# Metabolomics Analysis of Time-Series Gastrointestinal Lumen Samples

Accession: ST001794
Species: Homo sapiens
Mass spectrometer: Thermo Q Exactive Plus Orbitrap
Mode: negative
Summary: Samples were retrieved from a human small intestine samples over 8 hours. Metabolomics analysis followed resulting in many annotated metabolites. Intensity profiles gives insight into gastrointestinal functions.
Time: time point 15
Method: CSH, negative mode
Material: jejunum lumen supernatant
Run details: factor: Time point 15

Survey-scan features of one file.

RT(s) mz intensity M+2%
240 209.9332 1.2e5 -
241 720.5221 3.1e5 -
241 414.8859 1.5e5 -
241 364.8879 1.1e5 -
242 599.4068 3.5e5 -
242 623.4478 1.8e5 -
242 156.9959 1.3e5 -
242 808.5234 1.2e5 -
242 601.4047 9.8e4 -
242 212.0516 2.4e5 -
242 507.3736 1.6e5 -
242 284.9893 1.1e5 -
242 142.9773 1.0e5 -
242 461.3624 2.6e5 -
242 771.5162 2.4e5 -
242 492.3606 2.0e5 -
243 575.4302 4.7e5 -
243 780.5280 3.6e5 -
243 714.5664 1.6e5 -
244 491.3576 5.7e5 -
244 638.4262 5.4e5 -
244 767.5299 3.1e5 -
244 386.3418 2.2e5 -
244 649.4306 1.6e5 -
244 358.9448 1.5e5 -
244 152.8517 1.2e5 -
244 140.9997 7.1e5 -
244 387.0246 1.1e5 -
245 212.9262 3.3e5 -
245 211.2260 2.7e5 -
245 423.2936 1.4e5 -
245 465.3245 1.3e5 -
245 426.9321 1.1e5 -
245 407.3129 3.0e5 -
245 421.2979 2.1e5 -
245 213.1325 1.6e5 -
245 212.1036 1.1e5 -
245 116.0238 1.0e5 -
246 690.5058 3.0e5 -
246 135.0342 2.4e5 -
247 833.5170 1.5e5 -
248 292.8904 2.8e5 -
248 299.0051 1.6e5 -
248 793.5452 1.2e5 -
248 351.3256 1.1e5 -
248 287.9104 1.0e5 -
248 767.5299 2.5e5 -
248 116.9709 2.0e5 -
248 484.3294 9.9e4 -
248 240.9445 9.6e4 -
249 496.8890 9.8e4 -
249 126.9996 7.1e5 -
249 137.0259 2.1e5 -
249 209.9334 1.0e5 -
250 440.9476 9.8e4 -
250 297.9964 1.7e5 -
250 507.3741 1.6e5 -
250 143.0197 1.0e5 -
251 288.9077 3.1e5 -
251 336.9630 1.1e5 -
252 696.5562 3.0e5 -
252 867.9614 3.0e5 -
252 364.8880 1.1e5 -
252 118.9679 1.0e5 -
252 767.5303 2.2e5 -
252 242.9844 1.1e5 -
253 213.1360 1.2e5 -
253 828.5608 5.4e5 -
253 135.0342 2.3e5 -
254 515.4085 1.7e5 -
254 440.9476 9.8e4 -
254 411.3020 7.5e5 29
254 742.5379 5.5e5 -
254 300.9111 1.1e5 -
255 613.4223 8.6e5 38
255 637.4664 3.7e5 -
255 421.3311 2.3e5 -
255 435.3464 2.0e5 -
255 264.0156 9.4e4 -
256 822.5390 3.7e5 14
256 262.0200 2.4e5 -
257 796.4317 2.8e5 -
257 401.3411 2.5e5 -
257 396.9293 2.0e5 -
257 766.4219 1.0e5 -
257 218.0052 1.4e5 -
257 474.8520 9.4e4 -
257 212.0135 6.7e5 -
257 439.2819 4.8e5 35
257 721.5002 2.2e5 -
257 484.3288 1.5e5 -
257 437.3179 1.4e5 -
257 121.0279 1.1e5 -
258 481.3288 8.7e5 41
258 418.9116 1.9e5 -
258 419.3184 1.6e5 -
258 344.1341 1.4e5 -
258 298.1289 1.3e5 -
258 276.9419 1.1e5 -
258 378.2749 2.4e5 -
